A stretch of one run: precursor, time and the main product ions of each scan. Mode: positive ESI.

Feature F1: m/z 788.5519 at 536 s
233.176|23.5 409.270|22.1 409.766|30.1 493.326|20.6 496.329|26.7 612.418|34.3 721.491|19.1 753.266|37.3 764.284|22.7 786.041|36.0 786.280|63.5 786.539|100.0 786.789|57.7 787.040|46.5

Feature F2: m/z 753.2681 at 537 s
120.966|2.0 164.009|4.0 409.265|2.0 435.283|2.2 438.290|3.2 496.327|2.6 525.352|3.1 611.497|2.6 612.414|2.7 612.916|2.0 641.433|2.4 750.014|2.2 750.492|2.8 753.268|100.0

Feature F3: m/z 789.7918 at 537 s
115.075|3.3 157.122|2.9 175.133|3.8 186.124|2.8 554.371|2.9 583.394|3.3 612.412|2.7 753.263|2.6 753.765|3.0 786.289|4.5 786.538|7.8 786.794|5.3 787.295|2.6 789.792|100.0

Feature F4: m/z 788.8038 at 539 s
117.092|28.1 380.246|29.1 438.287|23.0 445.288|24.6 467.316|27.2 641.930|21.1 699.478|27.1 715.482|21.5 753.522|27.2 786.287|100.0 786.540|68.3 786.787|77.6 787.046|31.6 787.286|21.3

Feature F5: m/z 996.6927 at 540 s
99.081|6.4 117.092|6.0 438.286|11.6 438.791|6.7 496.332|22.7 525.354|10.3 525.859|7.7 554.364|7.7 583.398|6.7 641.931|7.0 670.458|7.1 699.475|8.9 728.499|8.6 996.694|100.0

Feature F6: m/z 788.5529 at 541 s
117.092|28.8 435.288|19.7 445.287|25.9 467.309|21.4 496.332|23.4 508.007|19.9 540.356|21.9 641.437|20.7 670.459|22.6 786.043|26.1 786.287|89.7 786.538|100.0 786.797|45.4 787.039|37.7

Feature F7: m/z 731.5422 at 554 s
109.101|3.7 120.966|5.1 135.117|3.9 164.009|11.2 265.254|5.8 294.277|4.1 325.277|3.9 565.510|9.3 587.492|6.4 589.518|100.0 590.521|42.3 591.525|9.5 685.469|6.2 728.511|8.8

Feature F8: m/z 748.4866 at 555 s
120.966|3.6 164.009|10.7 167.980|10.0 185.990|5.2 301.212|3.8 415.223|2.9 427.222|9.9 480.243|3.7 492.246|6.3 589.518|8.0 611.500|7.2 705.456|2.8 709.482|3.2 748.487|100.0

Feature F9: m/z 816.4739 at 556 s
167.979|3.4 185.988|1.5 200.954|1.4 226.951|6.3 362.927|2.2 415.218|1.8 427.223|3.3 492.248|3.1 734.473|1.8 748.486|100.0 749.492|41.8 750.494|11.2 751.498|1.9 816.485|2.3

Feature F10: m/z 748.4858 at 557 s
120.966|5.6 164.009|17.0 167.980|6.9 185.990|4.2 301.215|4.0 415.223|3.8 427.223|9.6 480.244|3.1 492.246|7.3 589.519|6.9 611.500|8.6 705.443|3.1 709.477|3.3 748.487|100.0

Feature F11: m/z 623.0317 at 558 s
289.943|6.2 331.953|10.0 351.958|8.0 393.971|16.4 413.978|9.3 415.973|10.8 455.987|14.3 475.993|19.1 477.988|29.5 540.005|75.0 541.005|8.0 558.015|25.0 559.018|4.3 623.032|100.0

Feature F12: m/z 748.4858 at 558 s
120.966|7.3 164.008|15.9 167.980|3.8 185.988|4.8 301.212|4.8 415.222|5.6 427.222|8.2 428.228|5.1 492.248|7.6 589.514|18.5 590.525|3.8 611.504|14.8 709.478|4.1 748.488|100.0

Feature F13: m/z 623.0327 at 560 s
289.945|4.8 331.954|8.5 351.957|5.4 393.969|19.7 413.976|9.9 415.972|10.8 455.988|13.4 457.986|6.9 475.992|16.7 477.988|26.9 540.005|83.6 541.008|11.9 558.016|23.8 623.032|100.0

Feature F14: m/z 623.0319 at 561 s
289.946|6.0 331.954|10.4 351.960|8.0 393.970|18.7 413.979|11.5 415.972|10.8 455.990|16.3 457.984|5.5 475.993|18.4 477.989|35.0 540.005|80.4 541.006|9.4 558.017|25.6 623.032|100.0

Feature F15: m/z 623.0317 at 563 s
289.942|4.9 331.955|4.5 351.958|5.5 393.970|14.9 413.974|8.5 415.970|9.3 455.988|14.5 457.983|3.9 475.994|15.6 477.990|27.4 540.006|77.6 541.008|7.6 558.017|22.2 623.033|100.0

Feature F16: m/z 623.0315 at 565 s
331.952|10.2 351.959|7.5 353.954|5.0 393.969|17.3 413.978|11.4 415.971|11.5 455.986|14.2 457.982|5.3 475.992|19.1 477.989|32.9 540.005|85.2 541.009|9.5 558.015|26.4 623.031|100.0

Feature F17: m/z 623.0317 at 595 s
289.944|5.0 331.954|7.5 351.960|5.5 373.964|4.4 393.971|14.4 413.977|12.1 415.972|11.2 455.986|14.4 475.993|16.9 477.988|31.4 540.006|75.5 541.011|9.8 558.017|25.0 623.032|100.0

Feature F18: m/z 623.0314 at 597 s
289.944|5.6 331.954|8.5 351.961|6.9 393.970|15.1 413.976|9.9 415.973|10.2 455.986|15.0 457.983|4.3 475.994|16.6 477.989|31.4 540.006|84.3 541.008|9.3 558.016|29.5 623.032|100.0

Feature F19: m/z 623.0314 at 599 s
289.945|5.0 331.954|8.6 351.959|5.5 393.971|16.1 413.976|10.1 415.972|11.2 455.987|14.0 457.982|5.2 475.993|17.0 477.989|29.4 540.005|79.5 541.007|8.9 558.016|25.9 623.032|100.0

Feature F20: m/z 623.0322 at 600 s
289.943|4.2 331.953|8.6 351.961|6.5 393.971|18.8 413.978|12.6 415.973|11.8 455.987|14.8 457.986|5.5 475.994|15.3 477.990|32.5 540.005|78.7 541.007|9.2 558.016|25.7 623.032|100.0

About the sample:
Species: Escherichia coli
Acquired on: impact HD
Study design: An Akkermansia muciniphila biosynthetic gene cluster cloned in a vector (pCap05) was expressed in E. coli BL21. Extracts of BL21 cultures carrying the vector are compared with other cultures, the native Akkermansia, and media blanks to find the cluster's products.
Genotype: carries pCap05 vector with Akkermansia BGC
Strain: BL21
Extract: methanol-water (4:1)
Project: Akkermansia muciniphila BGC cloned vector
